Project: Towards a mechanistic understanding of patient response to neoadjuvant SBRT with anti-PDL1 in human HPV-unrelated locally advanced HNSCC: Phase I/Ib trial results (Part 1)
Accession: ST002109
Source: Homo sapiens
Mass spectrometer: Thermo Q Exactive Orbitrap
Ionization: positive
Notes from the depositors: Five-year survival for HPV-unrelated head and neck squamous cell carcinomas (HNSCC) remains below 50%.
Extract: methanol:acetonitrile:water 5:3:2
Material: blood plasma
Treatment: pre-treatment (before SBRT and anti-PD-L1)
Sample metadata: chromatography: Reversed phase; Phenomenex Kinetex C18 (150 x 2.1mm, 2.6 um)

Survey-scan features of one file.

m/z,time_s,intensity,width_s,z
104.993,38,5.8e5,1,-
112.896,38,5.7e5,2,-
185.960,38,5.4e5,2,-
241.008,38,5.0e5,2,-
180.003,38,3.9e5,2,-
145.049,38,3.4e5,1,-
98.058,38,3.1e5,1,-
381.079,38,3.1e5,2,-
298.052,38,3.0e5,6,-
233.001,38,3.0e5,1,-
114.066,38,7.0e7,1,1
132.077,38,2.2e7,1,1
203.052,38,2.1e7,2,1
205.068,38,1.6e7,2,1
130.050,38,1.1e7,4,1
129.066,38,1.0e7,1,1
147.076,38,8.7e6,4,1
74.061,38,6.5e6,7,-
136.048,38,6.1e6,1,1
148.060,38,5.5e6,3,1
156.042,38,5.2e6,2,1
120.066,38,3.0e6,3,-
76.077,38,2.9e6,1,-
169.986,38,2.2e6,2,-
148.004,38,2.1e6,3,-
192.024,38,1.7e6,1,-
176.103,38,1.6e6,2,-
383.116,38,1.6e6,1,-
365.105,38,1.5e6,2,1
76.040,38,1.4e6,18,-
159.076,38,1.2e6,2,-
198.085,38,1.2e6,2,-
96.922,38,1.1e6,4,-
102.055,38,1.0e6,4,-
151.048,38,1.0e6,2,-
115.064,38,8.2e5,1,-
214.006,38,8.1e5,2,-
244.079,38,8.1e5,2,-
94.066,38,6.8e5,1,-
155.043,38,5.3e5,4,-
261.011,38,5.2e5,1,-
146.081,38,4.8e5,4,-
206.894,38,4.7e5,1,-
170.042,38,4.4e5,2,-
248.999,38,4.2e5,1,-
263.027,38,4.1e5,1,-
385.131,38,4.0e5,1,-
185.032,38,3.5e5,4,-
318.970,38,3.4e5,1,-
98.919,38,3.3e5,4,-
265.023,38,3.2e5,2,-
140.068,39,2.4e7,1,1
257.147,39,3.1e6,1,-
146.118,39,2.3e6,2,-
160.034,39,1.6e6,1,-
122.027,39,8.4e5,2,-
179.048,39,7.8e5,2,-
116.071,39,1.2e8,1,1
70.066,39,6.6e6,1,1
138.055,39,4.1e6,3,-
83.022,39,2.5e6,2,-
102.067,39,1.3e6,4,-
187.058,39,1.1e6,2,-
121.072,39,7.4e5,1,-
229.118,39,7.2e5,2,-
175.108,39,5.5e5,2,-
189.073,39,4.2e5,2,-
117.068,39,3.8e5,1,-
141.066,39,3.0e5,2,-
118.086,39,9.5e7,2,1
204.123,39,7.7e7,1,1
72.082,39,2.5e7,1,-
182.081,39,2.1e7,1,1
169.036,39,1.2e7,1,1
160.133,39,7.5e6,1,-
150.058,39,7.4e6,1,1
130.086,39,6.1e6,1,1
165.055,39,5.5e6,1,1
136.076,39,4.9e6,1,-
229.155,39,3.8e6,1,1
144.102,39,3.0e6,2,1
350.084,39,3.0e6,1,1
133.032,39,2.6e6,1,-
218.139,39,2.2e6,1,-
102.128,39,2.1e6,2,-
186.112,39,1.4e6,1,-
123.044,39,1.4e6,1,-
226.045,39,1.2e6,1,-
148.097,39,1.2e6,1,-
191.017,39,8.9e5,1,-
248.976,39,8.6e5,1,-
145.050,39,8.2e5,67,-
139.050,39,7.6e5,1,-
372.066,39,7.3e5,1,-
104.053,39,7.1e5,1,-
177.102,39,7.1e5,1,-
119.049,39,6.0e5,1,-
178.086,39,5.9e5,1,-
260.149,39,5.8e5,1,-
241.154,39,5.6e5,1,-
85.029,39,5.0e5,2,-
394.073,39,5.0e5,1,-
366.058,39,4.8e5,1,-
827.921,39,4.7e5,1,2
234.981,39,4.7e5,1,-
158.118,39,4.2e5,1,-
271.074,39,4.1e5,1,-
230.096,39,4.0e5,1,-
119.084,39,3.7e5,2,-
250.973,39,3.6e5,1,-
172.133,39,3.5e5,2,-
199.180,39,3.3e5,1,-
132.102,40,5.9e7,2,1
86.097,40,2.2e7,2,1
135.003,40,4.8e6,2,1
173.078,40,2.3e6,2,1
152.071,40,1.5e6,1,1
176.066,40,8.2e5,2,-
345.129,40,7.4e5,2,-
426.212,40,6.9e5,2,1
328.102,40,5.9e5,2,-
132.987,40,4.7e5,2,-
84.081,40,4.6e5,8,-
137.046,40,4.5e5,4,-
172.977,40,4.3e5,2,-
150.977,40,4.0e5,2,-
231.084,40,3.5e5,2,-
166.086,40,9.2e6,2,1
80.949,40,3.0e6,3,-
239.064,40,2.1e6,3,1
82.946,40,1.1e6,3,-
205.097,40,8.9e5,2,-
188.071,40,8.4e5,2,-
241.031,40,7.5e5,4,-
217.104,40,6.2e5,2,-
261.046,40,6.1e5,2,-
178.009,40,5.3e5,2,-
189.087,40,4.9e5,3,-
151.096,40,3.5e5,68,-
261.131,40,3.5e5,2,-
232.154,40,3.4e5,2,-
217.082,40,3.9e6,3,1
126.022,40,2.1e6,3,-
136.062,40,1.1e6,78,-
167.013,40,1.0e6,2,-
134.045,40,9.1e5,3,-
84.045,40,8.0e5,15,-
88.040,40,5.9e5,3,-
153.066,40,5.5e5,2,-
133.061,40,5.4e5,4,-
222.888,40,4.8e5,1,-
126.055,40,4.2e5,74,-
257.074,40,3.5e5,2,-
128.071,40,3.5e5,69,-
348.070,40,3.4e5,3,-
138.906,40,3.3e5,2,-
171.076,40,3.0e5,3,-
164.930,41,3.0e6,2,-
180.904,41,1.2e6,2,-
323.011,41,9.7e5,2,-
310.976,41,6.2e5,2,-
88.076,41,5.1e5,9,-
177.087,41,3.5e5,5,-
142.948,41,7.4e6,2,-
262.907,41,1.7e6,2,-
158.922,41,1.2e6,2,-
258.110,41,4.8e5,3,-
382.865,41,3.7e5,2,-
124.938,41,3.6e5,2,-
183.975,41,3.1e5,2,-
79.022,41,2.2e6,11,-
240.925,41,9.0e5,2,-
278.881,41,5.4e5,2,-
120.966,41,5.1e5,4,-
218.984,41,3.7e5,4,-
83.061,42,1.3e7,8,1
140.011,42,5.5e6,5,1
131.010,42,8.8e5,5,-
371.101,42,8.6e5,80,-
191.102,42,3.0e5,5,-
98.985,43,2.3e7,5,1
249.108,43,3.1e6,5,1
235.092,43,2.3e6,4,1
177.102,44,1.4e6,6,1
293.097,44,1.1e6,4,1
148.043,44,9.5e5,6,-
123.055,44,9.0e5,12,1
146.027,44,7.6e5,5,-
373.160,44,6.7e5,6,1
127.039,46,7.8e5,68,-
166.053,48,4.4e5,7,-
182.081,50,1.8e6,7,1
165.055,50,4.3e5,7,-
381.986,50,3.6e5,8,1
315.079,50,3.4e5,9,1
215.016,51,1.9e6,3,1
210.061,51,1.0e6,4,1
193.034,51,3.6e5,4,-
132.102,52,8.6e6,10,1
86.097,52,2.9e6,10,1
149.023,52,3.4e5,68,-
113.071,52,3.3e5,69,-
143.040,65,3.0e5,46,-
328.102,69,3.6e6,6,1
350.084,69,1.6e6,8,1
152.071,69,6.4e6,8,1
345.129,69,6.1e6,6,1
166.086,69,4.4e6,21,1
120.081,69,2.1e6,21,1
373.160,69,1.7e6,8,1
143.997,75,3.6e5,50,-
90.527,77,7.5e5,51,-
125.986,77,5.1e5,50,-
158.003,77,3.8e5,46,-
151.035,77,3.1e5,56,-
99.532,81,4.0e5,51,-
100.076,85,1.0e6,24,-
158.961,89,4.5e5,42,-
223.063,94,1.2e6,69,-
199.069,94,1.0e6,13,1
297.082,94,5.0e5,68,-
389.111,94,3.5e5,19,1
288.004,98,3.7e5,15,-
182.081,101,7.1e5,3,1
375.139,101,4.5e5,2,1
187.071,101,5.0e6,10,1
709.934,102,3.5e5,1,-
426.212,102,3.3e6,1,1
195.123,102,6.9e5,6,1
185.128,103,2.1e6,2,1
412.196,103,1.1e6,1,-
253.128,103,1.5e6,1,1
298.186,103,1.1e6,1,1
239.149,103,8.5e5,2,1
270.154,103,7.9e5,2,-
275.110,103,4.1e5,2,-
219.043,103,3.9e5,2,-
205.097,103,2.5e7,2,1
188.070,103,2.3e7,2,1
152.071,103,1.5e7,2,1
181.072,103,4.1e6,2,1
180.065,103,1.4e6,2,-
261.144,103,7.0e5,1,-
146.060,103,7.0e5,2,-
284.134,103,6.6e5,1,-
159.092,103,6.4e5,2,-
373.124,103,5.7e5,1,-
110.060,103,5.3e5,4,-
289.089,103,4.6e5,1,-
132.081,103,4.0e5,2,-
144.081,103,3.2e5,2,-
118.065,103,3.1e5,2,-
293.097,104,4.8e7,6,1
177.087,104,2.0e7,16,1
235.092,104,6.6e6,10,1
232.027,104,6.0e6,2,1
315.079,104,5.0e6,8,1
346.009,104,3.6e6,14,1
300.201,104,2.5e6,1,1
159.076,104,1.8e6,11,-
283.175,104,1.5e6,1,1
456.222,104,9.2e5,1,-
371.020,104,9.1e5,9,-
249.054,104,8.7e5,2,1
578.265,104,7.9e5,1,-
129.066,104,6.9e5,10,-
312.165,104,5.9e5,1,-
554.175,104,5.7e5,15,1
203.620,104,5.3e5,2,-
248.022,104,4.9e5,2,-
326.280,104,4.7e5,1,-
328.232,104,4.6e5,1,-
628.194,104,4.6e5,15,1
189.087,104,4.5e5,7,-
132.066,104,4.5e5,10,-
131.082,104,3.8e5,15,-
564.286,104,3.7e5,1,-
254.009,104,3.7e5,2,-
279.159,104,3.1e5,67,-
154.990,104,3.0e5,16,-
314.181,104,3.4e6,1,1
622.291,104,1.5e6,2,1
119.082,104,1.4e6,14,-
297.154,104,1.3e6,1,-
342.212,104,1.2e6,1,-
160.060,104,1.1e6,8,1
608.312,104,1.1e6,1,1
280.190,104,9.2e5,2,-
113.060,104,7.5e5,69,1
111.040,104,5.2e5,10,-
134.045,104,4.1e5,15,-
319.136,104,3.7e5,1,-
295.129,104,3.3e5,1,-
627.246,104,3.2e5,1,-
344.228,104,7.1e6,1,1
328.160,104,2.6e6,1,1
250.180,104,2.1e6,2,1
356.191,104,1.4e6,1,-
236.164,104,1.4e6,2,1
327.201,104,1.3e6,1,1
167.013,104,6.6e5,6,-
333.115,104,6.3e5,1,-
372.259,104,5.5e5,1,-
311.133,104,3.2e5,1,-
666.317,104,3.1e5,1,-
388.254,105,7.8e6,2,1
358.207,105,5.5e6,2,1
102.034,105,1.4e6,8,-
313.085,105,1.3e6,2,1
102.055,105,1.1e6,17,1
246.170,105,1.0e6,2,1
400.217,105,9.5e5,1,-
386.238,105,7.9e5,2,-
341.180,105,7.6e5,2,1
371.227,105,7.2e5,2,1
118.050,105,5.4e5,14,-
227.175,105,4.5e5,2,-
430.264,105,4.3e5,1,-
110.020,105,3.8e5,8,-
317.056,105,3.3e5,6,-
200.074,105,3.1e5,1,-
363.162,105,3.1e5,2,-
402.233,105,4.9e6,1,1
432.280,105,4.1e6,2,1
372.186,105,2.9e6,2,1
316.121,105,7.9e5,2,1
377.141,105,6.7e5,1,-
338.150,105,6.3e5,1,1
327.264,105,5.5e5,2,-
94.046,105,5.5e5,8,-
416.285,105,4.6e5,1,-
407.188,105,4.4e5,1,-
156.102,105,3.9e5,2,-
174.112,105,3.1e5,2,-
393.209,105,3.1e5,1,-
476.306,105,2.7e6,1,1
446.259,105,2.3e6,1,1
416.212,105,1.6e6,1,1
114.092,105,7.3e5,4,-
160.133,105,4.9e5,2,-
385.206,105,4.6e5,2,-
124.039,105,4.6e5,68,-
415.253,105,4.0e5,1,-
437.235,105,3.0e5,1,-
490.286,106,1.2e6,2,1
520.333,106,9.3e5,2,1
460.239,106,5.6e5,2,1
195.088,106,5.6e6,2,1
265.118,106,9.9e5,2,1
201.160,106,4.5e5,2,-
534.312,106,4.2e5,2,-
737.841,106,3.7e5,1,-
737.620,107,3.5e5,2,3
264.196,107,4.9e6,2,1
170.118,107,1.4e6,2,-
250.180,107,9.2e5,2,-
180.065,107,6.7e5,2,-
188.128,107,4.6e5,2,-
142.123,107,3.2e5,2,-
84.058,108,3.7e5,6,-
138.055,109,9.4e5,3,-
274.092,109,3.6e5,4,-
213.142,109,4.3e5,3,-
218.211,109,4.2e5,3,-
286.201,109,1.7e6,3,1
211.144,109,4.0e5,2,-
172.133,110,3.6e5,3,-
156.138,110,6.7e5,3,-
463.130,111,3.9e5,9,1
139.018,111,3.8e5,7,-
332.243,111,3.4e5,2,-
288.217,111,1.3e6,2,1
310.201,111,8.6e5,3,1
464.191,111,4.5e5,2,1
84.081,111,1.9e6,17,1
628.194,111,4.0e5,7,1
118.087,112,1.6e6,7,1
522.356,112,1.5e6,7,1
122.547,112,6.3e5,6,-
102.128,112,5.6e5,8,-
368.087,112,5.3e5,3,-
554.176,112,5.1e5,8,1
568.340,112,4.2e5,5,1
137.132,112,3.9e5,3,-
190.071,112,3.3e5,7,-
384.082,112,2.5e6,2,1
262.159,113,3.0e5,3,1
213.196,113,1.1e6,4,1
276.174,113,5.4e5,3,1
246.243,113,5.4e5,2,1
163.133,114,4.0e5,3,-
314.232,114,1.1e6,3,1
83.061,115,1.2e8,14,1
494.324,115,2.3e6,5,1
114.074,115,1.0e6,8,1
102.067,115,3.8e5,11,-
520.339,115,5.2e6,4,1
74.097,115,4.4e6,10,1
703.574,115,2.5e6,10,1
97.077,115,1.5e6,10,1
